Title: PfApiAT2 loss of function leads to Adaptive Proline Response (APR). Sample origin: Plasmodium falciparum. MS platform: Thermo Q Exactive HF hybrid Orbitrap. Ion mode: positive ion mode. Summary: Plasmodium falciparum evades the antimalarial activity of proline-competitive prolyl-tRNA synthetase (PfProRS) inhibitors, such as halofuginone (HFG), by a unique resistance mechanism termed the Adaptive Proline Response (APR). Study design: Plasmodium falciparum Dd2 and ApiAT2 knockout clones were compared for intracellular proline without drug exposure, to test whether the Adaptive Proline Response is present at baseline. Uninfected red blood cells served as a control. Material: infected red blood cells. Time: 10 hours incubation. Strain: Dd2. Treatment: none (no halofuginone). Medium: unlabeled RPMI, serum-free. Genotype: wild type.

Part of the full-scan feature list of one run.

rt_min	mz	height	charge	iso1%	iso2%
11.21	212.052	3.9e5	-	-	-
11.22	146.982	5.8e5	-	-	-
11.22	268.025	4.3e5	-	-	-
11.22	184.089	3.6e5	-	-	-
11.23	389.120	3.3e6	1	13	-
11.23	228.037	4.7e5	-	-	-
11.23	405.094	2.6e5	-	-	-
11.23	72.081	1.6e6	-	-	-
11.23	436.744	3.0e5	2	47	-
11.23	262.050	2.5e5	-	-	-
11.23	184.139	2.4e5	-	-	-
11.24	184.080	1.6e6	-	-	-
11.24	207.058	7.1e5	-	-	-
11.24	203.047	5.0e5	-	-	-
11.24	186.212	4.8e5	-	-	-
11.24	184.045	3.3e5	-	-	-
11.24	184.097	2.7e5	-	-	-
11.24	104.107	1.6e6	-	-	-
11.24	112.112	1.3e6	-	-	-
11.24	184.103	3.3e5	-	-	-
11.24	283.997	3.2e5	-	-	-
11.24	214.100	2.8e5	-	-	-
11.26	186.230	4.4e5	-	-	-
11.27	72.081	1.9e6	-	-	-
11.27	146.159	4.6e5	-	-	-
11.27	143.959	2.5e5	-	-	-
11.27	243.121	2.4e5	-	-	-
11.27	89.060	2.5e5	-	-	-
11.28	184.006	2.5e5	-	-	-
11.30	298.187	2.7e5	-	-	-
11.30	187.218	3.0e5	-	-	-
11.31	184.082	1.6e6	-	-	-
11.31	214.100	3.5e5	-	-	-
11.33	184.065	1.7e6	-	-	-
11.33	184.066	1.6e6	-	-	-
11.35	184.084	6.4e5	-	-	-
11.36	72.081	1.8e6	-	-	-
11.36	146.159	4.7e5	-	-	-
11.37	129.102	9.8e5	1	10	-
11.39	186.212	5.7e5	-	-	-
